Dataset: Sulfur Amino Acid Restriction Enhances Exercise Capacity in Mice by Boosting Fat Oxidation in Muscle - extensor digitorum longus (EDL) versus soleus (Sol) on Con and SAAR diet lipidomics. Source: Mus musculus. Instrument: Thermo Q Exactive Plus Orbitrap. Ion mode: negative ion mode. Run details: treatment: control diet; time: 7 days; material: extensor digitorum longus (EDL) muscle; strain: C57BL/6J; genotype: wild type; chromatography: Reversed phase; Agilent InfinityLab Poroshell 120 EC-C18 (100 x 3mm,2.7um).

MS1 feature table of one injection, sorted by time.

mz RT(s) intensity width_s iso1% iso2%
887.512 579 1.5e5 34 64 -
229.108 579 1.2e5 14 - -
425.231 579 1.2e5 17 - -
273.098 579 8.1e4 34 - -
451.252 580 6.0e5 11 26 -
542.197 580 5.5e5 10 32 -
474.059 580 4.7e5 18 23 97
985.629 580 4.6e5 7 58 -
493.298 580 3.1e5 20 - -
465.304 580 3.0e5 25 35 -
449.192 580 2.8e5 11 - -
391.229 580 2.7e5 8 - -
979.614 580 2.1e5 6 - -
453.212 580 2.1e5 10 - -
511.437 580 1.9e5 14 - -
489.096 580 1.5e5 8 - -
349.275 580 1.4e5 29 - -
544.421 580 1.4e5 10 - -
245.103 580 1.3e5 25 - -
490.098 580 1.2e5 11 - -
719.511 580 1.1e5 6 - -
787.464 580 1.0e5 15 - -
495.259 580 8.9e4 10 - -
457.317 580 8.3e4 7 - -
477.223 582 6.2e5 20 30 -
481.426 582 4.8e5 11 - -
731.426 582 4.5e5 10 42 -
427.307 582 2.1e5 18 - -
491.097 582 2.0e5 10 - -
748.584 582 2.0e5 11 - -
752.307 582 1.9e5 7 58 55
707.382 582 1.7e5 17 - -
215.092 582 1.5e5 58 - -
689.406 582 1.5e5 14 29 -
765.640 582 1.4e5 6 - -
488.098 582 1.4e5 8 - -
655.333 582 1.4e5 8 - -
355.322 582 1.2e5 14 - -
665.398 582 1.1e5 6 - -
466.398 582 1.1e5 13 - -
769.452 582 1.0e5 11 - -
487.182 582 9.4e4 10 - -
419.241 582 9.0e4 15 - -
347.259 582 8.6e4 52 - -
298.193 582 8.5e4 18 - -
612.449 582 8.2e4 22 - -
868.497 582 8.1e4 25 - -
464.314 583 6.8e5 13 29 15
923.377 583 6.0e5 8 91 60
611.468 583 3.6e5 8 - -
633.450 583 2.8e5 7 53 -
558.448 583 1.6e5 7 - -
453.179 583 1.4e5 17 - -
375.234 583 1.2e5 17 - -
485.098 583 1.2e5 13 - -
216.880 583 1.1e5 20 - -
609.473 583 1.0e5 21 - -
255.087 583 9.0e4 22 - -
515.301 583 8.7e4 17 - -
517.403 583 8.4e4 7 - -
541.426 585 6.5e5 8 33 -
379.247 585 2.3e5 10 - -
239.060 585 2.2e5 10 - -
397.332 585 2.0e5 15 - -
469.353 585 1.9e5 11 - -
478.052 585 1.4e5 17 - -
771.467 585 1.3e5 11 76 -
361.274 585 1.2e5 25 - -
655.159 585 9.6e4 7 - -
531.429 585 9.2e4 7 - -
388.285 585 9.1e4 6 - -
223.028 586 5.4e5 11 - -
563.408 586 5.0e5 8 40 -
289.217 586 4.8e5 11 27 -
645.130 586 3.4e5 8 - -
647.128 586 2.6e5 8 50 -
672.149 586 2.4e5 8 62 46
646.131 586 2.3e5 8 - -
482.430 586 1.9e5 10 - -
314.077 586 1.7e5 7 - -
645.412 586 1.5e5 8 - -
315.075 586 1.3e5 6 - -
453.358 586 1.3e5 32 - -
853.507 586 1.3e5 17 - -
391.208 586 1.2e5 6 - -
870.513 586 1.1e5 70 - -
721.564 586 1.1e5 8 - -
271.119 586 1.0e5 48 - -
713.596 586 1.0e5 8 - -
253.254 586 9.4e4 13 - -
418.275 586 8.7e4 6 - -
557.479 586 8.6e4 6 - -
512.439 586 8.2e4 13 - -
255.124 586 7.8e4 18 - -
275.202 587 2.7e5 20 - -
911.378 587 1.2e5 6 - -
523.436 587 1.2e5 24 - -
664.965 587 1.1e5 32 - -
373.275 587 1.1e5 28 - -
685.396 589 2.1e5 21 47 -
701.391 589 1.7e5 6 - -
927.813 589 1.3e5 8 - -
219.845 589 1.3e5 11 - -
337.237 589 1.2e5 10 - -
740.617 589 1.0e5 10 - -
325.165 589 9.8e4 10 - -
201.802 589 8.1e4 18 - -
757.610 590 4.3e5 11 68 -
415.307 590 3.1e5 18 - -
852.503 590 1.8e5 28 - -
591.441 590 1.8e5 7 - -
351.290 590 1.5e5 24 - -
669.510 590 1.5e5 8 - -
477.059 590 1.1e5 14 103 -
387.291 590 1.1e5 63 - -
569.458 590 9.7e4 8 - -
722.274 590 9.1e4 7 - -
729.531 590 8.1e4 10 - -
439.306 590 8.0e4 8 - -
760.585 592 5.0e5 11 56 -
733.566 592 4.2e5 11 50 -
399.198 592 2.3e5 20 - -
581.104 592 1.8e5 8 51 -
719.427 592 1.8e5 14 61 -
411.200 592 1.5e5 20 - -
973.630 592 1.4e5 7 51 -
377.231 592 1.1e5 20 - -
350.176 592 9.9e4 6 - -
665.965 592 9.3e4 11 - -
813.429 592 9.2e4 10 - -
407.352 592 8.1e4 15 - -
311.223 592 8.1e4 18 - -
439.379 593 2.2e5 13 37 -
559.226 593 2.0e5 21 - -
848.565 593 1.6e5 21 38 -
355.285 593 1.2e5 15 - -
687.411 593 1.2e5 29 34 -
281.176 593 1.1e5 20 - -
299.150 593 9.0e4 22 - -
615.442 594 6.7e5 13 54 -
810.492 594 2.4e5 53 49 -
383.317 594 1.9e5 10 - -
441.212 594 1.0e5 22 - -
507.311 594 9.9e4 22 - -
407.220 594 9.9e4 13 - -
411.194 594 9.7e4 13 - -
864.560 596 2.2e5 21 59 -
497.167 596 8.9e4 13 - -
603.442 597 7.0e5 13 42 12
301.388 597 5.2e5 17 22 -
409.368 597 4.9e5 18 29 -
993.860 597 3.9e5 7 87 34
359.176 597 3.1e5 18 28 38
386.195 597 2.8e5 21 - -
437.192 597 1.0e5 17 - -
704.020 597 8.5e4 28 - -
786.638 599 2.2e5 7 - -
912.560 599 1.8e5 34 - -
491.410 599 1.3e5 13 - -
680.633 599 1.0e5 4 - -
991.812 599 9.3e4 8 - -
725.641 600 6.9e5 8 52 14
793.628 600 4.1e5 8 54 -
819.649 600 2.8e5 8 38 -
302.388 600 1.7e5 21 - -
945.791 600 1.5e5 11 - -
837.625 600 1.4e5 6 - -
679.635 600 1.4e5 6 - -
821.659 600 1.3e5 10 - -
471.348 600 1.0e5 27 - -
629.230 600 7.9e4 7 - -
659.550 601 4.2e5 11 44 -
393.337 601 4.1e5 10 35 -
439.252 601 3.0e5 17 - -
479.410 601 2.5e5 28 - -
530.197 601 2.2e5 20 38 -
657.510 601 1.1e5 8 - -
381.262 601 1.1e5 6 - -
577.483 601 8.0e4 8 - -
683.594 603 4.7e5 11 70 -
686.569 603 4.3e5 11 35 -
811.586 603 2.3e5 17 47 -
481.426 603 2.0e5 15 - -
385.169 603 1.5e5 10 - -
495.405 603 1.2e5 13 - -
961.564 603 1.1e5 22 - -
708.428 603 9.1e4 8 - -
999.869 603 8.6e4 8 - -
809.662 603 8.2e4 6 - -
213.113 603 8.1e4 11 - -
597.473 603 7.8e4 46 - -
699.599 604 8.4e5 14 45 11
779.588 604 6.0e5 17 - -
465.223 604 4.4e5 17 43 -
397.205 604 3.4e5 15 - -
857.593 604 3.4e5 15 75 -
997.763 604 2.6e5 13 53 -
758.944 604 2.5e5 7 - -
481.298 604 2.2e5 20 15 -
761.915 604 2.1e5 7 - -
